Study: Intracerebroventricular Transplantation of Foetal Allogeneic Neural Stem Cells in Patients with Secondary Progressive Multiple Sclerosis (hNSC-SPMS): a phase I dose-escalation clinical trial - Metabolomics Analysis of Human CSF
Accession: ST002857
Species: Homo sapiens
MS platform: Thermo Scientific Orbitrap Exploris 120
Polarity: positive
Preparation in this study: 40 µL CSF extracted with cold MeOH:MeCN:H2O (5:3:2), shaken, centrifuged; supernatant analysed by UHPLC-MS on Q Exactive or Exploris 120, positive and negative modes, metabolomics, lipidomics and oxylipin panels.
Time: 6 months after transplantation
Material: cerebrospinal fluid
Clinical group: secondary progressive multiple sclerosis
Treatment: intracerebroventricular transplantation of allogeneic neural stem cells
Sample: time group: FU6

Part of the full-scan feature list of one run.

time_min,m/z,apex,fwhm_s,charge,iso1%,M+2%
0.02,142.9912,5.0e4,12,-,-,-
0.03,143.9589,1.4e5,1,-,-,-
0.04,138.4800,1.6e5,3,-,-,-
0.04,285.8935,1.5e5,6,-,-,-
0.04,161.9695,1.1e5,1,-,-,-
0.04,66.4909,5.2e4,4,-,-,-
0.04,113.0295,1.2e5,5,-,-,-
0.05,143.9589,1.3e5,1,-,-,-
0.05,306.8948,5.8e4,5,-,-,-
0.05,122.9639,5.4e4,2,-,-,-
0.05,89.0084,4.1e5,11,-,-,-
0.05,111.5302,8.0e4,6,-,-,-
0.06,98.0162,1.5e5,4,-,-,-
0.06,87.5058,9.2e4,7,-,-,-
0.06,234.1319,8.3e4,11,-,-,-
0.06,100.5129,6.4e4,7,-,-,-
0.06,138.9801,5.6e4,6,-,-,-
0.06,114.0216,5.1e4,5,-,-,-
0.06,126.9721,3.4e5,7,-,-,-
0.06,328.9155,2.5e5,5,-,-,-
0.06,119.0295,2.1e5,5,-,-,-
0.06,116.5243,1.2e5,5,-,-,-
0.06,149.9880,8.6e4,6,-,-,-
0.06,224.9885,6.2e4,13,-,-,-
0.06,227.2006,6.0e4,7,-,-,-
0.07,99.5144,1.5e5,2,-,-,-
0.07,264.8729,1.1e5,6,-,-,-
0.07,158.9722,9.1e4,6,-,-,-
0.07,235.9598,6.5e4,6,-,-,-
0.07,282.8835,6.3e4,6,-,-,-
0.07,201.9726,5.8e4,14,-,-,-
0.07,503.1578,5.7e4,12,-,-,-
0.07,170.9611,5.4e4,3,-,-,-
0.07,286.8918,8.7e4,3,-,-,-
0.07,181.9958,7.7e4,3,-,-,-
0.07,183.1379,5.7e4,33,-,-,-
0.07,303.9042,5.2e4,5,-,-,-
0.07,448.1173,5.0e4,5,-,-,-
0.08,118.0864,7.8e5,3,-,-,-
0.08,143.9589,1.5e5,2,-,-,-
0.08,246.8624,6.0e4,6,-,-,-
0.08,161.9696,1.4e5,17,-,-,-
0.08,115.9642,2.2e5,2,-,-,-
0.08,77.5003,6.1e4,9,-,-,-
0.09,90.5071,6.3e5,6,-,-,-
0.09,113.0711,5.6e4,32,-,-,-
0.09,596.1378,5.3e4,34,-,-,-
0.09,184.9855,6.1e5,3,-,-,-
0.09,143.9628,5.2e4,8,-,-,-
0.10,182.9618,1.0e5,8,-,-,-
0.11,179.4932,6.0e4,13,-,-,-
0.11,132.9748,5.0e4,10,-,-,-
0.11,113.0295,7.1e4,2,-,-,-
0.11,91.0277,5.4e4,3,-,-,-
0.12,126.9873,6.2e4,4,-,-,-
0.12,171.1016,5.7e4,7,-,-,-
0.13,118.0864,7.0e5,4,-,-,-
0.13,184.9855,5.3e5,2,-,-,-
0.14,87.5057,7.9e4,5,-,-,-
0.14,112.0395,5.1e4,16,-,-,-
0.14,74.0601,5.1e4,2,-,-,-
0.14,197.1172,5.0e4,5,-,-,-
0.15,98.0140,4.0e5,2,-,-,-
0.15,115.9642,2.0e5,3,-,-,-
0.15,225.1849,5.6e4,27,-,-,-
0.16,143.9590,1.4e5,5,-,-,-
0.16,91.0087,6.0e4,7,-,-,-
0.17,102.5088,6.1e4,2,-,-,-
0.17,90.5071,5.2e5,6,-,-,-
0.19,110.5417,6.1e4,6,-,-,-
0.19,171.1014,5.5e4,1,-,-,-
0.19,284.2948,5.1e4,31,-,-,-
0.20,113.0295,8.3e4,6,-,-,-
0.21,119.0295,1.1e5,2,-,-,-
0.21,259.0286,6.3e4,9,-,-,-
0.21,184.9855,4.7e5,3,-,-,-
0.21,115.9642,1.9e5,4,-,-,-
0.21,356.0696,5.0e4,14,-,-,-
0.21,118.0864,7.6e5,9,-,-,-
0.21,102.1279,1.4e5,33,-,-,-
0.21,171.1016,5.2e4,5,-,-,-
0.22,101.0600,7.6e4,5,-,-,-
0.22,143.9588,7.3e4,1,-,-,-
0.22,159.9621,5.8e4,24,-,-,-
0.23,447.0996,5.4e4,11,-,-,-
0.23,112.5196,5.3e4,3,-,-,-
0.23,83.0856,6.0e4,10,-,-,-
0.23,110.0602,5.3e4,22,-,-,-
0.24,91.5048,2.0e5,15,-,-,-
0.25,87.5057,6.8e4,6,-,-,-
0.26,91.0277,7.0e4,4,-,-,-
0.26,78.5002,5.5e4,6,-,-,-
0.26,115.9642,1.7e5,2,-,-,-
0.26,303.8838,5.4e4,20,-,-,-
0.27,113.0295,6.1e4,4,-,-,-
0.28,90.5071,5.0e5,2,-,-,-
0.28,184.9855,3.8e5,2,1,8,-
0.28,143.9590,1.2e5,7,-,-,-
0.28,112.5197,6.7e4,9,-,-,-
0.29,101.0118,9.7e4,6,-,-,-
0.30,88.0232,5.0e4,11,-,-,-
0.30,115.9642,1.9e5,13,-,-,-
0.31,90.5071,5.0e5,3,-,-,-
0.31,184.9855,4.0e5,1,-,-,-
0.31,373.1048,5.4e4,2,-,-,-
0.31,187.1328,5.0e4,25,-,-,-
0.31,87.5057,7.6e4,3,-,-,-
0.33,149.9560,5.2e4,16,-,-,-
0.34,113.0294,5.1e4,1,-,-,-
0.34,119.0295,1.1e5,4,-,-,-
0.35,221.0346,5.5e4,34,-,-,-
0.35,98.0162,9.0e4,6,-,-,-
0.35,113.0295,7.3e4,4,-,-,-
0.37,112.0181,5.6e5,10,-,-,-
0.37,186.9562,5.3e5,33,-,-,-
0.37,143.9589,7.7e4,1,-,-,-
0.37,87.5058,7.2e4,3,-,-,-
0.39,95.0857,5.3e4,29,-,-,-
0.39,90.5071,4.8e5,6,-,-,-
0.39,101.0118,9.2e4,6,-,-,-
0.39,99.5147,7.2e4,3,-,-,-
0.40,184.9855,3.8e5,5,-,-,-
0.40,119.0294,1.2e5,1,-,-,-
0.40,119.5174,6.4e4,15,-,-,-
0.40,112.5195,5.7e4,2,-,-,-
0.41,170.4880,5.6e4,9,-,-,-
0.42,101.0600,6.6e4,2,-,-,-
0.42,113.0294,5.3e4,4,-,-,-
0.44,143.9590,7.4e4,6,-,-,-
0.44,159.9649,6.9e4,19,-,-,-
0.44,305.2475,5.0e4,25,-,-,-
0.44,184.9855,3.6e5,8,-,-,-
0.44,119.0294,1.1e5,1,-,-,-
0.45,78.5003,5.5e4,4,-,-,-
0.46,119.0294,9.2e4,2,-,-,-
0.47,99.5142,9.6e4,3,-,-,-
0.48,582.2077,1.0e5,30,-,-,-
0.48,186.0761,5.4e4,34,-,-,-
0.48,112.0181,4.9e5,8,-,-,-
0.48,113.0295,6.6e4,8,-,-,-
0.49,656.2266,6.8e4,9,-,-,-
0.49,85.0285,5.1e4,14,-,-,-
0.50,87.5058,7.7e4,10,-,-,-
0.50,101.0599,7.3e4,5,-,-,-
0.51,508.1887,6.2e4,34,-,-,-
0.53,78.4996,5.6e4,4,-,-,-
0.54,118.0864,7.7e5,14,-,-,-
0.54,90.5074,4.3e5,2,-,-,-
0.54,204.9668,6.6e4,19,-,-,-
0.54,195.1227,5.1e4,22,-,-,-
0.55,119.0294,1.2e5,2,-,-,-
0.56,112.5196,5.2e4,5,-,-,-
0.57,449.2942,8.6e4,25,-,-,-
0.57,78.5003,5.5e4,4,-,-,-
0.57,184.9855,3.6e5,5,-,-,-
0.57,98.0145,3.3e5,2,-,-,-
0.57,115.9642,1.5e5,5,-,-,-
0.57,143.9588,7.1e4,1,-,-,-
0.57,101.0119,6.1e4,4,-,-,-
0.58,68.9935,7.2e5,4,-,-,-
0.58,71.5288,2.0e5,1,-,-,-
0.58,476.3220,1.3e5,6,-,-,-
0.59,111.0095,4.8e5,1,-,-,-
0.59,170.0410,4.1e5,1,-,-,-
0.59,104.5416,1.7e5,2,-,-,-
0.59,281.5618,6.3e4,2,-,-,-
0.60,273.9495,8.7e5,2,-,-,-
0.60,296.9655,6.7e5,2,-,-,-
0.60,167.0128,6.1e5,2,-,-,-
0.60,239.9666,5.6e5,2,-,-,-
0.60,103.0532,5.3e5,2,-,-,-
0.60,98.0346,4.9e5,2,-,-,-
0.60,91.0277,3.7e5,2,-,-,-
0.60,68.9935,3.5e5,2,-,-,-
0.60,97.0535,2.9e5,1,-,-,-
0.60,257.9772,2.8e5,2,-,-,-
0.60,107.0398,2.8e5,2,-,-,-
0.60,195.0615,2.7e5,2,-,-,-
0.60,156.0506,2.6e5,2,-,-,-
0.60,110.5417,2.2e5,2,-,-,-
0.60,216.9506,2.1e5,1,-,-,-
0.60,128.5199,1.8e5,2,-,-,-
0.60,318.9084,1.7e5,2,-,-,-
0.60,99.0335,1.7e5,2,-,-,-
0.60,280.5630,1.6e5,2,-,-,-
0.60,92.5226,1.5e5,2,-,-,-
0.60,134.9890,1.5e5,2,-,-,-
0.60,130.5221,1.5e5,2,-,-,-
0.60,271.9166,1.4e5,2,-,-,-
0.60,270.0310,1.2e5,2,-,-,-
0.60,206.0441,1.2e5,1,-,-,-
0.60,122.5370,1.1e5,2,-,-,-
0.60,286.0191,8.7e4,2,-,-,-
0.60,140.0558,8.6e4,2,-,-,-
0.60,90.0467,8.2e4,2,-,-,-
0.60,300.8979,8.0e4,2,-,-,-
0.60,250.9336,7.4e4,1,-,-,-
0.60,262.9337,7.3e4,2,-,-,-
0.60,268.9481,7.3e4,2,-,-,-
0.60,214.9124,7.1e4,1,-,-,-
0.60,269.9546,5.9e4,1,-,-,-
0.60,103.5517,7.3e5,2,-,-,-
0.60,168.0506,5.6e5,2,-,-,-
0.60,143.9969,4.7e5,2,-,-,-
0.60,82.0395,3.7e5,2,-,-,-
0.60,448.2907,3.4e5,33,-,-,-
0.60,99.5313,3.3e5,2,-,-,-
0.60,286.9585,3.0e5,2,1,27,33
0.60,95.5457,2.9e5,2,-,-,-
0.60,286.0258,2.9e5,2,-,-,-
0.60,97.0545,2.8e5,2,-,-,-
0.60,218.1570,2.6e5,2,-,-,-
0.60,118.0351,2.6e5,2,-,-,-
0.60,261.0054,2.5e5,2,-,-,-
0.60,140.5261,2.4e5,1,-,-,-
0.60,282.0308,2.3e5,2,-,-,-
0.60,232.9230,2.2e5,2,-,-,-
0.60,317.0724,2.1e5,2,2,61,-
0.60,84.9599,1.9e5,2,-,-,-
0.60,92.5411,1.8e5,2,-,-,-
0.60,140.0278,1.7e5,2,-,-,-
0.60,245.9948,1.6e5,2,-,-,-
0.60,88.0233,1.6e5,2,-,-,-
0.60,341.9246,1.6e5,2,-,-,-
0.60,318.0712,1.5e5,2,-,-,-
0.60,425.9527,1.5e5,2,-,-,-
0.60,109.5607,1.5e5,2,-,-,-
0.60,134.0450,1.5e5,2,-,-,-
0.60,159.0138,1.4e5,2,-,-,-
0.60,141.0272,1.2e5,2,-,-,-
0.60,124.0245,1.2e5,2,-,-,-
0.60,275.9470,1.1e5,2,-,-,-
0.60,206.6489,1.1e5,2,-,-,-
0.60,146.4969,1.1e5,2,-,-,-
0.60,91.0246,1.1e5,1,-,-,-
0.60,136.0081,1.0e5,1,-,-,-
0.60,318.5710,1.0e5,2,-,-,-
0.60,184.0455,9.7e4,2,-,-,-
0.60,203.0066,9.6e4,2,-,-,-
0.60,104.0534,5.6e4,2,-,-,-
0.61,89.5450,8.2e5,3,-,-,-
0.61,218.9836,7.4e5,2,1,18,23
0.61,71.5307,5.4e5,1,-,-,-
0.61,103.5425,4.1e5,2,-,-,-
0.61,243.0535,2.8e5,2,-,-,-
0.61,103.5482,2.8e5,2,-,-,-
0.61,284.0214,2.7e5,2,-,-,-
0.61,147.0251,2.6e5,2,-,-,-
0.61,156.0142,2.3e5,2,-,-,-
0.61,103.5607,2.1e5,2,-,-,-
0.61,80.5320,1.9e5,2,-,-,-
0.61,182.9625,1.7e5,2,-,-,-
0.61,227.9443,1.7e5,2,-,-,-
0.61,242.6232,1.6e5,2,-,-,-
0.61,177.0509,1.5e5,2,-,-,-
0.61,250.9606,1.5e5,2,-,-,-
0.61,253.9436,1.4e5,2,-,-,-
0.61,281.0617,1.4e5,2,-,-,-
0.61,90.0455,1.3e5,2,-,-,-
0.61,170.0465,1.3e5,2,-,-,-
0.61,86.9927,1.2e5,2,-,-,-
0.61,155.5021,1.2e5,2,-,-,-
0.61,105.0424,1.2e5,2,-,-,-
0.61,231.0349,1.1e5,1,-,-,-
0.61,192.0617,1.0e5,2,-,-,-
0.61,111.5581,1.0e5,2,-,-,-
0.61,304.9691,9.4e4,2,-,-,-
0.61,188.1282,9.3e4,2,-,-,-
0.61,174.0247,9.2e4,2,-,-,-
0.61,118.0500,7.1e4,2,-,-,-
0.61,72.5296,5.8e4,2,-,-,-
0.61,74.0963,8.2e5,2,-,-,-
0.61,141.0509,8.1e5,2,1,12,12
0.61,124.0412,6.6e5,1,-,-,-
0.61,103.0540,6.2e5,2,-,-,-
0.61,139.5273,6.1e5,2,-,-,-
0.61,97.0532,4.4e5,2,-,-,-
0.61,165.0509,4.0e5,2,1,19,-
0.61,97.5517,4.0e5,2,-,-,-
0.61,172.0454,3.5e5,2,-,-,-
0.61,244.9468,3.4e5,3,-,-,-
0.61,280.0630,3.4e5,2,-,-,-
0.61,93.0390,3.2e5,2,-,-,-
0.61,233.6179,2.9e5,2,2,42,-
0.61,423.9550,1.9e5,2,-,-,-
0.61,92.5406,1.5e5,1,-,-,-
0.61,221.6179,1.5e5,2,-,-,-
0.61,284.0801,1.4e5,1,-,-,-
0.61,471.2078,1.3e5,1,-,-,-
0.61,87.5343,1.2e5,2,-,-,-
0.61,260.0103,1.0e5,1,-,-,-
0.61,354.0815,9.5e4,2,-,-,-
0.61,263.0031,8.3e4,2,-,-,-
0.61,202.9706,7.9e4,2,-,-,-
0.61,271.9543,7.0e4,2,-,-,-
0.61,193.0458,6.1e4,2,-,-,-
0.62,91.0449,8.5e5,3,-,-,-
0.62,142.0350,3.2e5,2,-,-,-
0.62,75.0323,2.7e5,3,-,-,-
0.62,80.0343,2.0e5,3,-,-,-
0.62,76.0394,1.4e5,3,-,-,-
0.62,400.9390,1.4e5,2,-,-,-
0.62,164.0669,1.3e5,2,-,-,-
0.62,177.0244,1.2e5,2,-,-,-
0.62,99.0442,1.1e5,2,-,-,-
0.62,310.9754,8.7e4,2,-,-,-
0.62,130.0863,3.2e5,2,-,-,-
0.62,325.0887,3.2e5,1,-,-,-
0.62,119.0141,2.1e5,3,-,-,-
0.62,309.9745,1.8e5,2,-,-,-
0.62,103.0506,1.6e5,2,-,-,-
0.62,108.0734,1.3e5,2,-,-,-
0.62,78.0370,1.1e5,2,-,-,-
0.62,170.0297,8.5e4,2,-,-,-
0.62,156.0768,4.6e5,3,-,-,-
0.62,133.0972,2.0e5,1,-,-,-
0.62,337.9696,1.2e5,2,-,-,-
0.62,355.9801,1.0e5,2,-,-,-
0.63,268.9605,8.1e5,2,1,26,31
0.63,250.9500,3.6e5,1,-,-,-
0.63,472.9104,3.5e5,1,-,-,-
0.63,404.9228,3.5e5,1,-,-,-
0.63,160.1808,2.9e5,4,-,-,-
0.63,540.8981,2.9e5,1,-,-,-
0.63,382.9407,1.4e5,1,-,-,-
0.63,293.9735,9.1e4,1,-,-,-
0.63,291.9765,3.9e5,2,-,-,-
0.63,304.8944,3.3e5,2,-,-,-
0.63,177.9961,2.4e5,2,-,-,-
0.63,608.8858,2.0e5,1,-,-,-
0.63,358.9299,2.0e5,1,-,-,-
0.63,494.9052,1.4e5,1,-,-,-
0.63,236.9068,1.2e5,2,-,-,-
0.63,290.9424,1.2e5,1,-,-,-
0.63,246.9447,7.6e4,3,-,-,-
0.64,522.8999,8.8e5,2,1,25,21
0.64,590.8873,7.5e5,2,1,33,24
0.64,354.2696,2.6e5,4,-,-,-
0.64,426.9174,2.5e5,2,-,-,-
0.64,646.8755,2.4e5,1,-,-,-
0.64,660.8723,2.0e5,1,-,-,-
0.64,772.3544,1.9e5,2,-,-,-
0.64,681.3704,1.8e5,1,-,-,-
0.64,316.9707,1.5e5,1,-,-,-
0.64,562.8926,1.5e5,1,-,-,-
0.64,156.0422,1.4e5,2,-,-,-
0.64,953.3202,1.4e5,1,-,-,-
0.64,908.3299,1.1e5,1,-,-,-
0.64,782.8503,5.9e5,2,1,46,-
0.64,714.8630,4.8e5,2,2,54,-
0.64,850.8377,4.6e5,2,2,58,-
0.64,918.8249,3.5e5,1,2,70,-
0.64,561.1281,3.4e5,4,-,-,-
0.64,817.3453,3.1e5,1,-,-,-
0.64,749.3575,2.9e5,2,-,-,-
0.64,783.3512,2.6e5,1,2,105,-
0.64,305.2451,9.9e4,2,-,-,-
0.64,185.1148,9.5e4,2,-,-,-
0.65,952.8194,8.5e5,2,1,42,22
0.65,288.9223,7.5e5,1,-,-,-
0.65,623.8791,7.4e5,1,1,25,-
0.65,963.8165,6.1e5,1,2,58,-
0.65,692.3679,5.9e5,1,2,63,-
0.65,862.3365,4.6e5,1,2,156,-
0.65,356.9102,4.0e5,2,-,-,-
0.65,764.8329,3.0e5,1,-,-,-
0.65,832.8204,2.7e5,1,-,-,-
0.65,790.8380,2.7e5,1,-,-,-
0.65,768.3429,2.2e5,1,-,-,-
0.65,508.8570,2.0e5,2,-,-,-
0.65,722.8522,1.9e5,1,-,-,-
0.65,874.3354,1.9e5,1,2,57,-
0.65,708.1699,1.8e5,4,-,-,-
0.65,756.8448,1.8e5,1,-,-,-
0.65,858.8251,1.8e5,1,-,-,-
0.65,852.3388,1.5e5,1,-,-,-
0.65,106.0265,1.3e5,4,-,-,-
0.65,840.3417,1.2e5,1,-,-,-
0.65,181.0471,1.2e5,2,-,-,-
0.65,760.3552,8.5e5,1,2,56,-
0.65,726.3616,7.6e5,1,2,111,-
0.65,293.2087,7.3e5,4,1,23,-
0.65,650.8505,7.1e5,1,-,-,-
0.65,733.8481,6.9e5,1,-,-,-
0.65,582.8628,6.8e5,1,-,-,-
0.65,794.3490,6.5e5,1,2,109,-
0.65,718.8380,6.3e5,1,-,-,-
0.65,220.9346,5.8e5,2,-,-,-
0.65,828.3429,5.7e5,1,2,71,-
0.65,896.3305,5.6e5,1,2,58,-
0.65,658.3742,5.3e5,1,-,-,-
0.65,699.8542,5.1e5,1,-,-,-
0.65,907.3280,4.8e5,1,-,-,-
0.65,365.1935,4.7e5,4,1,28,-
0.65,492.8843,4.6e5,1,-,-,-
0.65,869.8225,4.3e5,1,-,-,-
0.65,601.3843,4.2e5,1,2,46,-
0.65,424.8970,4.2e5,1,-,-,-
0.65,873.8343,4.2e5,2,-,-,-
0.65,146.1652,3.9e5,4,-,-,-
